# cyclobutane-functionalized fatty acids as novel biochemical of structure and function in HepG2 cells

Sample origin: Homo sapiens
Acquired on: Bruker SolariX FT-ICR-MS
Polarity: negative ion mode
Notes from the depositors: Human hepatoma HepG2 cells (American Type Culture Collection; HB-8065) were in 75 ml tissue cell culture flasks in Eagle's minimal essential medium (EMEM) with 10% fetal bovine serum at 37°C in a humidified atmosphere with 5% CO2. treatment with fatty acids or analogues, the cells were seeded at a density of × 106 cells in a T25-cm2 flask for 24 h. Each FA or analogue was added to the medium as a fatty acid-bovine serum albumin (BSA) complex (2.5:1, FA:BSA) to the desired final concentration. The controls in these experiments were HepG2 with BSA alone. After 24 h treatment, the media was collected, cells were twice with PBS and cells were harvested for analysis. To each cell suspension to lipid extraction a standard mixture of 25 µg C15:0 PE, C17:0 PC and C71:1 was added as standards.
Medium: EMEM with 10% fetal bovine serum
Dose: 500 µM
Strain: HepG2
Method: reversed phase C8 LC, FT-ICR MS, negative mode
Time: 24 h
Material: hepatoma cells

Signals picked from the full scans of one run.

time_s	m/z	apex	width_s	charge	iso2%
2927	459.196	1.1e5	38	-	-
2934	749.563	9.8e4	12	-	-
2935	1400.899	1.4e5	6	-	-
2936	742.521	9.5e4	12	-	-
2937	804.557	1.4e5	9	-	-
2951	870.523	9.5e4	4	-	-
2955	459.196	9.6e4	22	-	-
2955	808.577	8.7e4	7	-	-
2955	778.534	8.4e4	6	-	-
2956	223.036	5.5e4	11	-	-
2962	1455.946	9.7e4	15	-	-
2966	751.514	9.2e4	9	-	-
2968	830.557	1.1e5	5	-	-
2969	804.557	1.1e5	33	-	-
2969	844.507	9.8e4	12	-	-
2971	860.503	8.1e4	6	-	-
2976	830.558	1.5e5	21	-	-
2976	808.575	1.1e5	6	-	-
2977	870.523	9.7e4	22	-	-
2977	223.036	5.6e4	11	-	-
2978	981.097	1.7e5	72	-	-
2979	742.521	1.1e5	30	-	-
2982	1429.931	1.4e5	6	-	-
2984	790.540	7.9e4	5	-	-
2985	858.599	1.5e5	31	-	-
2990	808.577	8.9e4	10	-	-
2990	749.563	1.2e5	28	-	-
2995	860.503	9.1e4	10	-	-
2996	669.058	1.0e5	7	-	-
3004	804.557	1.1e5	14	-	-
3005	742.523	9.3e4	13	-	-
3006	896.536	9.7e4	6	-	-
3007	858.652	1.0e5	7	-	-
3007	874.553	1.1e5	11	-	-
3016	981.097	1.2e5	17	-	-
3021	858.599	1.3e5	7	1	-
3021	844.508	9.6e4	8	-	-
3024	749.563	1.3e5	8	-	-
3024	718.523	1.0e5	14	-	-
3024	858.655	9.6e4	9	-	-
